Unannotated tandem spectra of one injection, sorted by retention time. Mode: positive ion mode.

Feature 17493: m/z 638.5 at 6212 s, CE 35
277.2 (90); 278.3 (50); 294.3 (13); 295.2 (100); 296.1 (71); 472.4 (12); 490.4 (14); 589.3 (12); 590.3 (25); 621.5 (13)

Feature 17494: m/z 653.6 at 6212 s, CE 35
215.1 (24); 277.2 (47); 278.2 (25); 295.3 (47); 296.2 (37); 383.2 (93); 604.3 (45); 621.3 (100); 635.5 (73); 636.5 (21)

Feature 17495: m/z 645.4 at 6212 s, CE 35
281.2 (22); 337.4 (45); 338.7 (19); 365.2 (37); 557.7 (28); 585.7 (22); 601.5 (24); 626.7 (40); 627.4 (100); 628.2 (51)

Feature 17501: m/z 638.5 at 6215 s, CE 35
277.2 (72); 278.3 (70); 294.5 (15); 295.2 (100); 296.2 (83); 389.3 (15); 472.5 (18); 490.3 (19); 590.5 (21); 621.5 (22)

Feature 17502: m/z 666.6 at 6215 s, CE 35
277.3 (26); 291.3 (63); 292.3 (43); 311.2 (23); 331.2 (22); 607.3 (25); 618.3 (76); 621.5 (34); 636.2 (39); 649.3 (100)

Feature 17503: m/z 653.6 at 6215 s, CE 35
277.3 (32); 278.1 (22); 295.2 (44); 296.2 (22); 383.3 (100); 389.4 (20); 604.4 (22); 621.2 (31); 635.4 (66); 636.3 (45)

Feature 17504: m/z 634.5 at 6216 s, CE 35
275.2 (24); 277.2 (9); 291.2 (21); 293.2 (20); 295.2 (5); 567.3 (4); 585.4 (22); 603.2 (100); 615.6 (6); 616.6 (7)

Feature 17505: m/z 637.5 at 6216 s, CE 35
277.2 (42); 278.3 (35); 293.3 (32); 294.3 (20); 295.2 (45); 296.3 (41); 570.6 (13); 587.4 (12); 588.5 (100); 606.2 (12)

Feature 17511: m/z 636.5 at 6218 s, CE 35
259.3 (5); 275.2 (10); 277.1 (65); 293.1 (58); 295.2 (86); 311.1 (7); 569.4 (13); 587.4 (100); 604.0 (5); 605.1 (18)

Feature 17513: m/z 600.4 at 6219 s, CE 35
221.1 (18); 237.2 (27); 352.2 (77); 507.5 (15); 508.4 (53); 520.4 (45); 564.5 (17); 582.3 (100); 583.3 (21); 585.3 (23)

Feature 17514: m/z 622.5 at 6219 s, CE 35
276.1 (24); 295.1 (47); 296.1 (25); 329.1 (29); 401.2 (30); 563.5 (51); 579.4 (27); 588.1 (25); 592.4 (37); 605.5 (100)

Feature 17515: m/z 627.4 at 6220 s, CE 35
317.2 (38); 333.2 (83); 335.2 (10); 373.3 (14); 374.3 (18); 375.3 (21); 489.4 (28); 585.5 (11); 599.5 (30); 609.4 (100)

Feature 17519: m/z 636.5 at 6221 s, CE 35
259.2 (4); 275.2 (9); 277.2 (65); 293.2 (61); 295.2 (67); 311.1 (7); 569.5 (9); 587.5 (100); 605.2 (14)

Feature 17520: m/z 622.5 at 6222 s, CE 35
277.2 (24); 293.2 (18); 295.3 (91); 555.4 (15); 562.0 (16); 573.4 (29); 587.6 (100); 591.3 (39); 604.6 (47); 605.4 (15)

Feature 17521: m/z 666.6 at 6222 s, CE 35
277.2 (31); 291.3 (49); 585.4 (32); 599.3 (26); 603.4 (32); 607.4 (19); 617.3 (100); 634.7 (24); 635.4 (39); 648.2 (19)

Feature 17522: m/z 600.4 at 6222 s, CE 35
221.0 (30); 237.0 (25); 352.3 (92); 507.3 (33); 508.4 (100); 520.3 (54); 550.6 (25); 581.8 (64); 582.5 (80); 583.4 (40)

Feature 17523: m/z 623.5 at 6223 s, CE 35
277.1 (29); 295.2 (21); 345.3 (21); 563.1 (41); 564.3 (21); 588.2 (55); 591.5 (38); 592.4 (51); 604.7 (25); 605.6 (100)

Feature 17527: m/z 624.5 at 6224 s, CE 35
277.2 (15); 295.2 (100); 557.3 (7); 565.3 (5); 575.2 (21); 588.5 (14); 589.3 (48); 593.3 (7); 606.2 (29); 607.2 (32)

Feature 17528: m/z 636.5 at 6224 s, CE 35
275.2 (10); 277.2 (65); 293.2 (80); 295.1 (71); 569.5 (12); 587.5 (100); 605.2 (15)

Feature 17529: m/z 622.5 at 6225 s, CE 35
277.2 (38); 293.2 (27); 295.2 (100); 561.7 (29); 562.5 (29); 573.4 (62); 587.3 (94); 591.4 (33); 604.4 (59); 605.5 (41)

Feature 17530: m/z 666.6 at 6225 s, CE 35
277.3 (65); 291.1 (49); 585.3 (50); 599.4 (55); 603.2 (59); 607.3 (42); 617.4 (100); 635.1 (72); 648.0 (31); 648.8 (84)

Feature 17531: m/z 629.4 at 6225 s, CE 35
317.2 (60); 335.3 (89); 415.2 (10); 445.3 (13); 489.4 (58); 517.3 (100); 518.4 (22); 529.4 (24); 610.8 (24); 611.5 (43)

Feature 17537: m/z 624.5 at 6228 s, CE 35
277.2 (37); 295.1 (100); 575.3 (11); 588.6 (15); 589.3 (60); 592.5 (7); 593.4 (7); 606.1 (17); 606.8 (20); 607.4 (22)

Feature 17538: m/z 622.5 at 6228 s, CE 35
277.3 (28); 293.3 (68); 295.2 (74); 562.2 (51); 563.3 (31); 573.4 (100); 587.6 (79); 591.3 (72); 604.5 (71); 605.3 (59)

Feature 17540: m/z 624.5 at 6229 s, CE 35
277.1 (8); 296.1 (10); 373.2 (100); 391.1 (27); 414.1 (6); 576.3 (7); 589.8 (11); 590.4 (6); 594.3 (7); 607.4 (25)

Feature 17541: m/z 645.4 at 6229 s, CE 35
336.6 (11); 337.5 (10); 351.2 (11); 391.6 (10); 583.8 (12); 585.4 (12); 587.6 (13); 609.4 (22); 626.6 (14); 627.6 (100)

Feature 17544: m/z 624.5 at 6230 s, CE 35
277.2 (23); 295.2 (100); 564.2 (14); 579.3 (7); 589.2 (68); 592.4 (12); 593.5 (10); 605.9 (8); 606.5 (25); 607.2 (37)

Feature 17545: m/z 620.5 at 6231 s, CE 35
259.4 (4); 277.3 (4); 295.2 (5); 553.4 (7); 560.3 (5); 561.3 (7); 571.3 (100); 601.7 (6); 602.4 (19)

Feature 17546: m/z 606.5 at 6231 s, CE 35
315.3 (5); 531.4 (4); 547.3 (100); 548.3 (13); 575.2 (4); 588.3 (4); 589.4 (5)

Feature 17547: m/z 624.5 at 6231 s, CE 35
295.3 (8); 296.2 (8); 371.2 (11); 373.2 (100); 390.9 (54); 551.3 (7); 590.3 (14); 593.2 (9); 607.2 (33); 608.0 (8)

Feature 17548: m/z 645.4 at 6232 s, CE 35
295.2 (6); 335.3 (10); 337.5 (15); 355.1 (6); 365.9 (6); 459.4 (7); 499.4 (7); 578.2 (7); 603.3 (7); 627.4 (100)

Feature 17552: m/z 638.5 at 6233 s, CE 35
277.1 (66); 293.2 (4); 295.1 (100); 571.4 (8); 588.7 (8); 589.4 (24); 607.3 (5)

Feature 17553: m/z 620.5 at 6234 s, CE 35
259.2 (5); 295.1 (5); 553.5 (12); 571.3 (100); 602.3 (23)

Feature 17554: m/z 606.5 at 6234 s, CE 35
531.4 (4); 547.3 (100); 548.3 (17); 589.4 (5)

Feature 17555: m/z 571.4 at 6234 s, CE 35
241.1 (21); 259.2 (40); 275.2 (9); 277.2 (20); 295.2 (20); 371.2 (9); 373.3 (7); 517.5 (9); 535.5 (27); 553.4 (100)

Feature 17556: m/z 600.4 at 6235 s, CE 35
221.2 (25); 237.1 (20); 299.2 (23); 352.1 (59); 507.5 (31); 508.3 (75); 520.3 (65); 551.0 (21); 582.4 (100); 583.3 (24)

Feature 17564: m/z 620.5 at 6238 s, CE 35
293.2 (5); 295.2 (4); 553.4 (21); 571.4 (100); 602.2 (20)

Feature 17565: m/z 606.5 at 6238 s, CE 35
531.3 (6); 547.3 (100); 548.3 (13); 575.2 (5)

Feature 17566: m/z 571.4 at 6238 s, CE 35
241.1 (6); 259.1 (12); 277.2 (7); 359.4 (6); 369.4 (5); 371.4 (11); 373.3 (9); 517.4 (15); 535.4 (25); 553.4 (100)

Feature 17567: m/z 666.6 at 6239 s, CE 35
277.3 (22); 294.5 (26); 295.4 (58); 296.4 (29); 310.2 (21); 389.3 (22); 618.0 (70); 618.7 (33); 636.3 (23); 649.4 (100)

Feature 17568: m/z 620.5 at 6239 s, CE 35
518.4 (5); 536.4 (6); 547.3 (4); 554.5 (32); 561.4 (6); 571.9 (20); 572.5 (100); 603.3 (25)

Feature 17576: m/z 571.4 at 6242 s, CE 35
259.1 (7); 277.3 (5); 355.4 (6); 359.3 (5); 369.3 (4); 371.3 (13); 373.5 (7); 517.5 (14); 535.4 (27); 553.4 (100)

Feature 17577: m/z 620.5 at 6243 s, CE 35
536.4 (5); 554.4 (31); 561.3 (6); 571.8 (10); 572.4 (100); 603.3 (28)

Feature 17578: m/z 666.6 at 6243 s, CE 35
275.1 (33); 295.4 (42); 476.2 (30); 493.4 (56); 604.4 (39); 607.3 (36); 617.5 (29); 618.3 (49); 649.3 (100); 650.5 (42)

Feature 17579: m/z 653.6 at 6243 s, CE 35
277.3 (12); 355.3 (16); 383.4 (100); 389.2 (16); 401.4 (15); 586.4 (12); 604.1 (30); 621.2 (15); 634.9 (15); 635.6 (51)

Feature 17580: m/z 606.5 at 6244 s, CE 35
315.3 (7); 531.3 (4); 547.3 (100); 548.3 (52); 549.4 (11); 575.1 (10); 589.3 (18); 590.2 (5)

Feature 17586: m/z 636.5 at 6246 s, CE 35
277.1 (68); 293.2 (100); 295.1 (98); 311.0 (9); 569.5 (7); 587.3 (53); 605.2 (9)

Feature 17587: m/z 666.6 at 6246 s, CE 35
291.1 (33); 295.2 (47); 581.2 (29); 585.5 (29); 599.5 (59); 603.2 (65); 616.8 (30); 617.5 (100); 635.5 (46); 649.1 (62)

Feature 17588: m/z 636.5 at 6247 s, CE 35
277.2 (51); 278.2 (54); 293.2 (99); 294.2 (87); 295.2 (100); 296.2 (83); 587.6 (13); 588.4 (84); 606.2 (14); 619.3 (21)

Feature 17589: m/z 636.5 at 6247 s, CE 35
277.2 (74); 293.2 (8); 294.5 (16); 295.2 (100); 296.3 (10); 571.5 (11); 588.8 (6); 589.4 (33); 607.1 (8); 620.7 (7)

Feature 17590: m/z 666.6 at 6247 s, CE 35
295.4 (22); 371.2 (17); 579.6 (19); 599.8 (20); 604.4 (30); 617.4 (40); 618.5 (56); 622.3 (18); 636.3 (52); 649.6 (100)

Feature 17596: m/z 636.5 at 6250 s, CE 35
275.2 (5); 277.2 (61); 293.2 (88); 295.1 (100); 311.1 (7); 569.4 (9); 587.4 (38); 605.1 (12)

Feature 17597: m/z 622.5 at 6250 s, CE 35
277.3 (34); 293.3 (30); 295.2 (55); 536.5 (20); 555.6 (26); 572.6 (31); 573.5 (100); 587.5 (49); 591.4 (45); 604.5 (34)

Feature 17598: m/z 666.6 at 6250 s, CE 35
277.2 (34); 295.2 (36); 585.4 (100); 599.3 (48); 603.3 (55); 617.3 (80); 634.6 (65); 635.6 (38); 648.0 (62); 648.9 (57)

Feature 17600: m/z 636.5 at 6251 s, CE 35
277.2 (57); 278.2 (50); 293.3 (78); 294.3 (67); 295.3 (100); 296.2 (70); 588.5 (59); 605.4 (14); 606.3 (17); 619.5 (14)

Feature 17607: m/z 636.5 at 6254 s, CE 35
275.2 (4); 277.2 (71); 293.2 (84); 294.6 (9); 295.2 (100); 311.1 (8); 569.5 (12); 587.4 (50); 605.3 (13)

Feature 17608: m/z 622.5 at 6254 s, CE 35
277.1 (18); 293.3 (25); 295.3 (61); 555.5 (21); 562.2 (18); 572.4 (17); 573.4 (100); 587.2 (66); 591.4 (33); 604.5 (51)

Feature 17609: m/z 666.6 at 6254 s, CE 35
277.2 (29); 291.4 (21); 295.2 (31); 585.4 (37); 599.1 (34); 603.4 (26); 617.4 (100); 634.7 (43); 635.5 (50); 648.3 (57)

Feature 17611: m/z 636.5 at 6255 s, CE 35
277.2 (51); 295.1 (100); 571.1 (5); 588.8 (7); 589.4 (19)

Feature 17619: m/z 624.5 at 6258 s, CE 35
277.1 (19); 295.2 (52); 557.2 (29); 566.6 (17); 575.2 (20); 589.2 (76); 592.6 (39); 593.3 (15); 606.5 (100); 607.2 (32)

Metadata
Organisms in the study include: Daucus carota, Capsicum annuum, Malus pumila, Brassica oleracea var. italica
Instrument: LTQ-FT (Thermo Fisher Scientific)
Run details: isolate: KDRI2022_SE62_KP006; tissue: fruit; organism: Solanum melongena
Data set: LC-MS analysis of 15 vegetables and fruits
